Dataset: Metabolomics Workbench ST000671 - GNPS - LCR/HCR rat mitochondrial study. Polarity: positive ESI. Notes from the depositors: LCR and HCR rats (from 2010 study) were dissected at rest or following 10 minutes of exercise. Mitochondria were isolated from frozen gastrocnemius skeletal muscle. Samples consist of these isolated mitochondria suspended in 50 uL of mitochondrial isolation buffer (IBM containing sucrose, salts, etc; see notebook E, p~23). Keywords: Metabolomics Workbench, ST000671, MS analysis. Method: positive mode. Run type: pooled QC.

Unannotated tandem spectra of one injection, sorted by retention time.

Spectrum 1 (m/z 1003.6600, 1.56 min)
478.329:2 496.335:9 497.344:4 497.371:1 518.326:2 539.199:1 991.654:17 992.653:5 992.683:4 1003.657:100

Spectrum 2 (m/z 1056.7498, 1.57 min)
459.251:8 518.325:100 534.305:5 1013.613:3 1013.663:12 1056.755:51

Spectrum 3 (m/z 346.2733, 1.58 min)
98.986:37 115.121:8 174.993:30 176.984:11 214.054:13 251.000:20 252.997:42 284.028:15 302.033:26 329.007:100

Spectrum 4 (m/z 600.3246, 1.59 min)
104.104:3 415.251:11 437.197:9 459.258:23 518.324:100 540.307:26 600.321:58

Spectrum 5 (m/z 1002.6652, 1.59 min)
459.250:1 478.330:1 496.346:6 510.349:1 518.321:2 534.309:1 754.992:2 991.669:13 992.688:1 1002.657:100

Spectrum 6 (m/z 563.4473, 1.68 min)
339.253:100 341.283:7 459.190:11 503.192:10 503.231:9 503.279:9 504.238:22 504.280:12 546.792:6 561.629:26

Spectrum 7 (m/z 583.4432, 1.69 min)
184.076:5 297.116:6 297.137:10 478.336:14 496.314:6 496.341:100 525.370:29 552.324:9 553.325:7 583.446:25

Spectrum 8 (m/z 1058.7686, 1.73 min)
459.256:10 518.324:100 522.338:2 544.335:18 545.334:5 1058.766:81

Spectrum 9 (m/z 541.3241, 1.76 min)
86.098:4 104.110:5 321.212:6 393.162:9 393.183:7 504.338:8 505.421:14 506.450:13 523.439:22 541.330:100

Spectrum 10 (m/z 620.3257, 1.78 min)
104.105:8 184.072:3 321.209:3 445.206:3 457.208:3 501.241:3 521.431:3 560.198:5 560.311:14 620.328:100

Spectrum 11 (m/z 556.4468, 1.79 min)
177.109:3 281.062:7 371.100:8 371.222:21 371.235:13 521.421:10 556.446:100

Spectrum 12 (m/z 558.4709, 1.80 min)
263.236:12 281.249:100 299.264:38 317.268:61 505.425:17 505.439:9 523.415:33 541.425:13 541.455:60 558.477:100

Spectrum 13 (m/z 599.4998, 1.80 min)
319.174:3 319.196:100 599.501:26

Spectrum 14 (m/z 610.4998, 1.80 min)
389.343:13 403.356:13 435.353:19 447.253:25 523.372:27 539.443:14 550.331:13 557.456:59 575.470:70 593.482:100

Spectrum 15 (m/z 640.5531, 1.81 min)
100.110:6 100.121:8 580.385:5 580.399:14 640.555:100

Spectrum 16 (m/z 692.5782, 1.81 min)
100.114:6 184.075:3 203.007:3 544.347:4 552.309:9 552.331:6 632.392:3 632.415:3 632.447:6 692.586:100

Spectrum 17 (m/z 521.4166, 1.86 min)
184.073:6 319.195:10 401.198:100 461.226:7 462.251:11 467.393:8 485.408:17 503.323:9 503.411:44 503.432:14

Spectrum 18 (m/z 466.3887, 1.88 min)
261.253:8 279.230:14 319.193:2 403.356:100 403.377:5 413.341:85 431.350:71 449.347:40 449.382:22 466.394:52

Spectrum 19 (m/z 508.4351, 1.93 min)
100.115:73 104.105:99 124.999:100 166.063:16

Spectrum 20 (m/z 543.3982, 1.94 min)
483.208:100 508.324:26

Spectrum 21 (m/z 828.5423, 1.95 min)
433.196:23 532.340:100

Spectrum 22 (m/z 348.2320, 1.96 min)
91.060:5 98.986:53 119.087:53 174.997:25 330.996:26 331.016:34 331.200:34 348.230:100

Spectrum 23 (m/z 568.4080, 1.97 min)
104.107:2 184.074:13 492.346:4 510.357:100 568.408:15

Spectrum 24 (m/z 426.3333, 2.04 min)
83.085:12 100.111:100 100.128:22

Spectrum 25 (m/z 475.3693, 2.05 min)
234.900:20 251.035:21 295.190:100 355.207:30 355.225:49 355.249:6 363.187:25 414.958:12 415.267:7 419.234:7

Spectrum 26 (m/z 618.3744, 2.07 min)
88.113:100 147.082:50 559.189:49

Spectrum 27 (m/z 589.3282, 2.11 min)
59.060:1 529.323:11 589.326:100

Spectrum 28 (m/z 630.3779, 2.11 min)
100.113:1 119.090:6 133.073:3 235.144:6 531.275:12 531.294:2 630.377:100

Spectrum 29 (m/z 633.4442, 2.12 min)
377.199:2 573.419:100 591.433:11 616.182:6

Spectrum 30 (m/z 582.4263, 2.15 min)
184.070:10 506.367:3 524.372:100 582.430:26

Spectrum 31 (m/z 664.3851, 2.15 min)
125.000:2 184.074:13 647.341:26 647.364:5 664.385:100

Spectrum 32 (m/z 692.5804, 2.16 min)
100.112:8 184.073:2 279.232:3 414.273:11 546.354:2 574.436:4 632.432:21 634.424:4 692.579:100

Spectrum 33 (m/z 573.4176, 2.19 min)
317.185:3 453.172:17 453.189:48 453.215:9 513.238:2 513.301:4 513.333:19 573.418:100

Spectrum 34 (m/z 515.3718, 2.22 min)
265.189:4 273.172:14 411.189:13 515.376:100

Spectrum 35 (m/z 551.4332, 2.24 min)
295.195:59 507.350:5 551.435:100

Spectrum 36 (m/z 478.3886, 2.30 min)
88.113:61 478.390:100

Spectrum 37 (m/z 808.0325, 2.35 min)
104.106:5 487.280:25 546.355:100 547.368:6 808.036:37

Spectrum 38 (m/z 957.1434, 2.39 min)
104.105:4 104.117:3 487.282:12 546.350:44 562.330:9 616.176:3 815.989:3 816.019:6 816.523:6 957.146:100

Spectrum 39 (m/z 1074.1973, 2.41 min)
104.108:9 487.285:2 524.371:6 546.355:11 812.530:3 1074.197:100

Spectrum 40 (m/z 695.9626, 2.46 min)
83.083:3 100.111:100 101.112:16 101.122:19 413.250:23 580.526:9 580.546:46

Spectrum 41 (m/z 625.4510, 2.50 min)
104.112:100 503.174:94

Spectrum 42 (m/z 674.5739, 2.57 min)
100.113:7 184.077:2 279.229:1 433.184:2 614.396:4 616.175:2 674.570:100

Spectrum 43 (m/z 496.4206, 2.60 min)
86.100:8 184.073:78 414.268:100 478.333:36

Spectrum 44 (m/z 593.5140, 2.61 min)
404.371:13 558.436:15 558.462:61 558.482:25 576.468:100 576.494:43 593.510:27

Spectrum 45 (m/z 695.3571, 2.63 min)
59.062:5 59.078:1 635.399:2 635.470:6 695.354:100

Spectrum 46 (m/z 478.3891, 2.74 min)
88.073:1 88.112:38 478.387:100

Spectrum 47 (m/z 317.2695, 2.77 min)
86.099:7 98.975:5 196.919:15 214.957:4 256.961:100

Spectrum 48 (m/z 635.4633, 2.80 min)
337.199:1 355.215:15 355.234:4 635.460:100

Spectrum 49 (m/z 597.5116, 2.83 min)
137.097:13 227.918:17 281.253:6 299.270:13 405.371:30 544.501:26 562.501:54 579.495:100 580.500:36 597.505:37

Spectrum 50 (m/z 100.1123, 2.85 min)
53.043:3 55.057:100 55.084:2 83.087:77 100.115:95

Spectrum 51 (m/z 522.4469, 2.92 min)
100.111:7 132.140:65 184.072:38 325.109:17 469.414:20 487.431:16 505.416:21 505.427:100

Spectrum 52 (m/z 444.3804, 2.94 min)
59.060:16 427.378:9 444.381:100

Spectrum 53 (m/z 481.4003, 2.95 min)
88.108:4 88.116:4 257.008:18 421.226:47 481.395:100

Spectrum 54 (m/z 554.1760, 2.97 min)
191.003:5 207.032:10 223.063:19 267.003:6 281.053:20 355.070:50 371.100:100 519.139:6 537.145:9 554.175:48

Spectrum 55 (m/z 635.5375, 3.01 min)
59.063:3 59.074:8 355.227:19 617.435:8 635.535:100

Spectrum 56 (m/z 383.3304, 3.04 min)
98.976:2 130.936:9 322.985:21 323.225:100 341.235:4 383.332:91

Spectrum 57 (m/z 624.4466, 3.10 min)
165.092:28 431.393:100 607.428:19 624.442:100

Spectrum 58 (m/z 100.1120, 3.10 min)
53.040:6 55.058:100 83.089:70 100.115:87

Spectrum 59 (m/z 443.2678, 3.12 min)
184.071:6 309.218:3 323.227:100 383.239:25 383.268:9 443.264:50

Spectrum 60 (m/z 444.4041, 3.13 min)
100.114:13 166.065:4 310.212:26 323.228:12 324.234:100 384.251:19 444.402:14
